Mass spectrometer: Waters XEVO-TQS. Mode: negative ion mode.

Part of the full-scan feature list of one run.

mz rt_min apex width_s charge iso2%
178.742 5.25 8.1e6 55 - -
179.254 5.25 7.9e6 47 - -
178.614 5.25 6.3e6 26 - -
179.382 5.25 4.3e6 61 - -
449.981 5.25 4.0e6 69 - -
178.422 5.25 3.8e6 16 - -
119.265 5.25 3.1e6 13 - -
119.073 5.25 2.9e6 11 - -
200.445 5.25 2.0e6 11 - -
299.162 5.25 1.5e6 18 - -
179.126 5.29 1.0e7 42 - -
179.190 5.29 9.6e6 47 - -
178.806 5.29 9.3e6 47 - -
179.318 5.29 6.1e6 37 - -
216.578 5.29 5.6e6 76 - -
282.966 5.29 4.6e6 18 - -
283.222 5.29 3.9e6 18 - -
178.486 5.29 3.1e6 18 - -
151.277 5.29 3.0e6 16 - -
151.213 5.29 2.5e6 37 - -
477.763 5.29 1.9e6 11 - -
179.895 5.29 1.9e6 53 - -
179.511 5.29 1.8e6 58 - -
477.827 5.29 1.7e6 74 - -
399.091 5.29 1.3e6 16 - -
180.919 5.29 1.2e6 16 - -
178.998 5.33 9.0e6 32 - -
216.771 5.33 7.0e6 66 - -
217.219 5.33 6.7e6 95 - -
178.550 5.33 5.3e6 32 - -
150.893 5.33 3.5e6 63 - -
150.829 5.33 2.9e6 37 - -
151.085 5.33 2.8e6 76 - -
450.558 5.33 2.8e6 47 - -
197.052 5.33 1.3e6 16 - -
498.759 5.33 1.0e6 21 - -
283.350 5.38 4.0e6 79 - -
201.022 5.38 3.5e6 53 - -
151.021 5.38 2.6e6 55 - -
146.603 5.38 2.3e6 24 - -
150.509 5.38 2.0e6 18 - -
179.767 5.38 1.4e6 18 - -
123.619 5.38 1.3e6 55 - -
451.070 5.38 1.1e6 40 - -
200.894 5.42 3.8e6 40 - -
146.923 5.42 3.6e6 16 - -
283.158 5.42 3.4e6 32 - -
150.765 5.42 3.2e6 42 - -
146.667 5.42 2.8e6 21 - -
146.539 5.42 2.2e6 34 - -
125.924 5.42 1.7e6 18 - -
123.747 5.42 1.5e6 34 - -
125.732 5.42 1.4e6 50 - -
158.575 5.42 8.2e5 29 - -
255.758 5.42 8.1e5 24 - -
217.155 5.47 7.1e6 79 - -
216.642 5.47 6.3e6 84 - -
217.283 5.47 5.6e6 74 - -
216.450 5.47 4.7e6 11 - -
200.637 5.47 3.0e6 18 - -
147.179 5.47 3.0e6 16 - -
147.051 5.47 2.9e6 16 - -
146.731 5.47 2.8e6 21 - -
123.875 5.47 2.8e6 13 - -
146.987 5.47 2.7e6 37 - -
254.606 5.47 2.7e6 29 - -
147.115 5.47 2.6e6 21 - -
146.795 5.47 2.6e6 26 - -
146.859 5.47 2.5e6 21 - -
123.811 5.47 2.2e6 40 - -
216.386 5.47 2.0e6 84 - -
125.668 5.47 1.9e6 24 - -
125.860 5.47 1.7e6 37 - -
123.939 5.47 1.7e6 18 - -
255.630 5.47 1.4e6 40 - -
450.942 5.47 1.4e6 24 - -
146.475 5.47 1.2e6 21 - -
93.080 5.47 9.3e5 18 - -
217.027 5.51 8.0e6 108 - -
216.835 5.51 7.4e6 79 - -
216.707 5.51 6.1e6 76 - -
216.514 5.51 5.1e6 79 - -
255.438 5.51 3.4e6 97 - -
283.094 5.51 3.4e6 66 - -
478.595 5.51 1.9e6 55 - -
180.087 5.51 1.8e6 24 - -
450.750 5.51 1.5e6 58 - -
218.179 5.51 1.0e6 34 - -
164.658 5.55 1.2e7 42 - -
164.593 5.55 1.2e7 24 - -
120.930 5.55 8.2e6 32 - -
120.994 5.55 7.3e6 37 - -
121.186 5.55 6.7e6 55 - -
121.122 5.55 6.2e6 47 - -
201.150 5.55 3.9e6 24 - -
120.482 5.55 3.7e6 8 - -
283.414 5.55 3.6e6 53 - -
200.765 5.55 2.8e6 55 - -
450.686 5.55 2.5e6 16 - -
477.955 5.55 2.3e6 32 - -
166.130 5.55 1.9e6 29 - -
126.052 5.55 1.7e6 18 - -
136.872 5.55 1.6e6 26 - -
89.046 5.55 1.2e6 24 - -
253.197 5.55 1.1e6 18 - -
498.439 5.55 8.3e5 21 - -
62.155 5.60 4.9e6 97 - -
478.275 5.60 2.6e6 21 - -
255.502 5.60 2.5e6 50 - -
398.707 5.60 2.4e6 24 - -
124.067 5.60 1.6e6 55 - -
340.837 5.60 1.3e6 18 - -
186.745 5.60 1.3e6 18 - -
253.390 5.60 1.1e6 24 - -
150.701 5.64 3.2e6 47 - -
117.217 5.64 2.3e6 55 - -
478.659 5.64 1.8e6 32 - -
283.734 5.64 1.4e6 21 - -
123.491 5.64 1.4e6 26 - -
498.631 5.64 1.3e6 18 - -
256.462 5.64 1.3e6 34 - -
166.194 5.64 1.2e6 34 - -
135.655 5.64 1.1e6 16 - -
158.960 5.64 9.8e5 24 - -
165.298 5.68 7.8e6 42 - -
164.529 5.68 7.3e6 47 - -
283.030 5.68 3.8e6 47 - -
201.278 5.68 2.4e6 63 - -
165.554 5.68 2.2e6 8 - -
165.746 5.68 2.0e6 13 - -
166.002 5.68 1.8e6 34 - -
187.065 5.68 1.8e6 18 - -
137.128 5.68 1.5e6 34 - -
116.384 5.68 1.3e6 24 - -
174.645 5.68 1.2e6 21 - -
218.051 5.68 1.1e6 32 - -
164.786 5.73 1.2e7 42 - -
120.802 5.73 4.9e6 40 - -
121.250 5.73 4.8e6 71 - -
173.044 5.73 2.2e6 32 - -
478.019 5.73 1.9e6 45 - -
165.938 5.73 1.9e6 47 - -
166.066 5.73 1.8e6 29 - -
88.598 5.73 1.4e6 13 - -
165.618 5.73 1.1e6 18 - -
156.911 5.73 8.6e5 21 - -
216.899 5.77 8.3e6 92 - -
164.465 5.77 8.2e6 26 - -
216.963 5.77 8.2e6 79 - -
165.362 5.77 6.5e6 45 - -
120.866 5.77 6.0e6 50 - -
121.058 5.77 5.8e6 34 - -
120.674 5.77 5.5e6 40 - -
120.738 5.77 4.5e6 71 - -
164.401 5.77 4.0e6 24 - -
120.546 5.77 3.1e6 69 - -
150.957 5.77 2.9e6 47 - -
478.083 5.77 2.9e6 34 - -
450.430 5.77 2.5e6 53 - -
449.853 5.77 2.4e6 90 - -
449.789 5.77 2.4e6 37 - -
478.147 5.77 2.3e6 69 - -
449.661 5.77 1.7e6 37 - -
136.808 5.77 1.6e6 16 - -
135.719 5.77 1.6e6 24 - -
123.683 5.77 1.4e6 63 - -
498.951 5.77 1.3e6 29 - -
165.234 5.82 1.2e7 42 - -
120.610 5.82 4.4e6 66 - -
282.902 5.82 4.1e6 126 - -
282.838 5.82 3.6e6 32 - -
165.874 5.82 1.9e6 26 - -
197.116 5.82 1.4e6 18 - -
256.206 5.82 1.3e6 26 - -
498.503 5.82 1.0e6 16 - -
173.236 5.82 8.5e5 29 - -
92.888 5.82 6.7e5 24 - -
150.637 5.86 2.5e6 26 - -
477.891 5.86 2.3e6 63 - -
118.753 5.86 2.1e6 71 - -
478.851 5.86 1.7e6 47 - -
202.046 5.86 1.4e6 32 - -
449.917 5.90 2.3e6 66 - -
178.422 5.90 2.1e6 29 - -
150.573 5.90 1.9e6 50 - -
121.378 5.90 1.8e6 32 - -
60.235 5.90 1.7e6 21 - -
154.798 5.90 1.5e6 50 - -
253.133 5.90 1.0e6 40 - -
210.945 5.95 1.1e7 11 - -
211.137 5.95 1.1e7 11 - -
211.073 5.95 1.0e7 8 - -
210.881 5.95 9.2e6 8 - -
210.689 5.95 8.7e6 8 - -
211.201 5.95 8.2e6 8 - -
210.625 5.95 7.2e6 13 - -
211.009 5.95 7.1e6 13 - -
210.753 5.95 6.5e6 11 - -
210.817 5.95 6.0e6 8 - -
210.561 5.95 5.6e6 11 - -
210.497 5.95 4.9e6 13 - -
211.329 5.95 4.6e6 11 - -
254.862 5.95 4.1e6 71 - -
210.433 5.95 3.5e6 8 - -
211.521 5.95 3.2e6 8 - -
211.393 5.95 2.7e6 24 - -
211.585 5.95 2.5e6 13 - -
233.224 5.95 1.8e6 26 - -
211.649 5.95 1.8e6 18 - -
174.901 5.95 1.7e6 37 - -
232.967 5.95 1.7e6 47 - -
232.903 5.95 1.6e6 24 - -
477.699 5.95 1.3e6 34 - -
232.775 5.95 1.2e6 13 - -
212.097 5.95 1.1e6 16 - -
154.670 5.95 9.1e5 13 - -
217.091 5.99 7.3e6 79 - -
211.265 5.99 7.1e6 13 - -
450.045 5.99 3.2e6 69 - -
478.339 5.99 2.3e6 90 - -
478.723 5.99 1.5e6 45 - -
211.777 5.99 1.4e6 18 - -
124.131 5.99 1.4e6 87 - -
233.031 5.99 1.2e6 26 - -
174.645 5.99 1.1e6 13 - -
450.109 6.04 3.2e6 61 - -
171.252 6.04 1.4e6 18 - -
196.732 6.04 1.4e6 24 - -
166.322 6.04 1.3e6 26 - -
498.567 6.04 9.9e5 34 - -
89.174 6.04 6.7e5 24 - -
62.091 6.08 6.1e6 18 - -
450.237 6.08 3.0e6 58 - -
282.774 6.08 2.9e6 29 - -
450.173 6.08 2.8e6 74 - -
173.172 6.08 2.3e6 18 - -
211.457 6.08 1.9e6 26 - -
135.783 6.08 1.4e6 29 - -
253.005 6.08 9.6e5 21 - -
121.314 6.12 2.8e6 74 - -
61.451 6.12 2.7e6 55 - -
255.566 6.12 2.2e6 47 - -
174.709 6.12 1.6e6 24 - -
255.822 6.12 1.1e6 47 - -
479.555 6.12 8.4e5 29 - -
201.214 6.17 2.6e6 71 - -
155.054 6.17 1.4e6 50 - -
451.006 6.17 1.1e6 69 - -
188.089 6.21 7.8e6 11 - -
187.705 6.21 5.7e6 11 - -
187.833 6.21 5.2e6 11 - -
188.217 6.21 5.0e6 11 - -
187.769 6.21 4.8e6 11 - -
283.286 6.21 3.8e6 18 - -
115.040 6.21 3.8e6 53 - -
115.232 6.21 3.5e6 24 - -
115.296 6.21 2.1e6 11 - -
498.503 6.21 1.7e6 21 - -
116.512 6.21 1.6e6 21 - -
233.160 6.21 1.5e6 26 - -
188.409 6.21 1.1e6 18 - -
217.475 6.21 1.1e6 26 - -
341.285 6.21 1.0e6 24 - -
125.604 6.21 9.5e5 21 - -
253.069 6.21 9.0e5 26 - -
450.366 6.26 3.0e6 11 - -
147.179 6.26 2.4e6 42 - -
123.555 6.26 1.7e6 37 - -
195.196 6.26 1.6e6 18 - -
166.066 6.26 1.4e6 16 - -
118.625 6.26 1.4e6 29 - -
179.959 6.26 1.3e6 26 - -
340.965 6.26 1.3e6 16 - -
265.105 6.26 1.1e6 32 - -
499.015 6.26 1.0e6 13 - -
125.988 6.26 9.0e5 40 - -
450.494 6.30 2.4e6 61 - -
194.684 6.30 1.5e6 21 - -
150.509 6.30 1.5e6 32 - -
172.532 6.30 1.4e6 69 - -
197.116 6.30 1.4e6 11 - -
264.849 6.30 1.4e6 13 - -
398.643 6.30 1.3e6 26 - -
477.955 6.34 2.7e6 29 - -
478.211 6.34 2.5e6 90 - -
172.660 6.34 2.3e6 55 - -
478.531 6.34 2.1e6 90 - -
264.977 6.34 1.5e6 37 - -
61.835 6.39 6.0e6 37 - -
172.788 6.39 2.7e6 40 - -
146.667 6.39 1.6e6 32 - -
165.618 6.39 1.5e6 21 - -
146.987 6.39 1.5e6 32 - -
255.950 6.39 1.4e6 55 - -
232.711 6.39 1.3e6 37 - -
134.951 6.39 1.1e6 29 - -
59.786 6.39 8.2e5 42 - -
88.534 6.39 7.5e5 16 - -
62.219 6.43 3.8e6 53 - -
255.310 6.43 3.8e6 111 - -
165.746 6.43 1.8e6 26 - -
136.936 6.43 1.7e6 66 - -
479.107 6.43 1.3e6 32 - -
178.422 6.43 1.2e6 26 - -
284.118 6.43 1.2e6 40 - -
136.680 6.43 1.2e6 61 - -
283.670 6.43 1.1e6 18 - -
252.877 6.43 1.0e6 21 - -
135.463 6.43 9.4e5 16 - -
154.734 6.43 9.3e5 26 - -
136.168 6.43 8.7e5 32 - -
123.811 6.43 7.4e5 21 - -
137.064 6.48 2.0e6 11 - -
194.940 6.48 1.6e6 16 - -
118.817 6.48 1.6e6 40 - -
399.027 6.48 1.5e6 24 - -
256.014 6.48 1.2e6 26 - -
450.302 6.52 3.6e6 29 - -
478.467 6.52 2.8e6 58 - -
172.724 6.52 2.2e6 45 - -
119.201 6.52 1.9e6 53 - -
255.886 6.52 1.5e6 29 - -
146.475 6.52 1.5e6 21 - -
255.630 6.52 1.4e6 32 - -
195.068 6.52 1.4e6 21 - -
136.744 6.52 1.2e6 29 - -
136.616 6.52 1.1e6 32 - -
478.915 6.52 1.1e6 26 - -
214.914 6.52 1.1e6 16 - -
172.468 6.52 8.0e5 18 - -
62.027 6.56 5.8e6 40 - -
61.579 6.56 5.8e6 34 - -
61.963 6.56 5.4e6 79 - -
61.899 6.56 4.5e6 92 - -
172.980 6.56 2.4e6 21 - -
256.462 6.56 1.3e6 16 - -
154.542 6.56 1.2e6 21 - -
166.194 6.56 1.2e6 13 - -
451.326 6.56 1.1e6 53 - -
128.037 6.56 1.1e6 24 - -
172.916 6.61 2.0e6 29 - -
137.192 6.61 1.9e6 42 - -
477.699 6.61 1.8e6 21 - -
119.265 6.61 1.4e6 29 - -
282.646 6.61 1.4e6 34 - -
451.070 6.61 1.3e6 26 - -
449.661 6.61 1.2e6 40 - -
236.873 6.61 9.7e5 18 - -
265.041 6.61 9.1e5 37 - -
450.750 6.61 8.1e5 24 - -
61.643 6.65 6.6e6 37 - -
61.707 6.65 6.5e6 53 - -
61.515 6.65 4.0e6 34 - -
62.283 6.65 3.3e6 21 - -
172.852 6.65 2.4e6 29 - -
173.236 6.65 1.8e6 47 - -
137.000 6.65 1.6e6 69 - -
284.054 6.65 8.8e5 29 - -
61.771 6.69 5.6e6 66 - -
282.710 6.69 2.6e6 63 - -
154.670 6.69 1.5e6 32 - -
118.689 6.69 1.4e6 16 - -
136.872 6.69 1.2e6 18 - -
136.104 6.69 1.1e6 58 - -
166.002 6.69 1.1e6 11 - -
186.809 6.69 1.1e6 18 - -
172.596 6.74 2.1e6 29 - -
125.988 6.74 1.1e6 18 - -
172.404 6.74 1.0e6 18 - -
173.108 6.78 2.6e6 58 - -
478.595 6.78 1.4e6 26 - -
158.960 6.78 8.8e5 16 - -
197.116 6.87 2.6e6 21 - -
196.860 6.87 1.9e6 13 - -
197.052 6.87 1.5e6 24 - -
311.070 6.87 1.3e6 21 - -
175.221 6.91 1.1e7 24 - -
231.111 6.91 9.1e6 13 - -
193.019 6.91 8.3e6 13 - -
230.983 6.91 8.0e6 16 - -
231.175 6.91 7.9e6 16 - -
115.936 6.91 7.8e6 24 - -
230.791 6.91 7.7e6 13 - -
230.855 6.91 7.6e6 16 - -
230.663 6.91 7.6e6 16 - -
131.174 6.91 7.1e6 13 - -
231.239 6.91 7.0e6 13 - -
230.535 6.91 6.8e6 13 - -
230.599 6.91 6.5e6 16 - -
130.982 6.91 6.3e6 13 - -
94.936 6.91 6.2e6 21 - -
215.042 6.91 6.2e6 13 - -
115.808 6.91 6.0e6 13 - -
130.854 6.91 6.0e6 13 - -
116.000 6.91 5.8e6 13 - -
115.744 6.91 5.8e6 18 - -
271.059 6.91 5.4e6 21 - -
95.192 6.91 4.8e6 16 - -
94.680 6.91 4.5e6 21 - -
95.000 6.91 4.3e6 18 - -
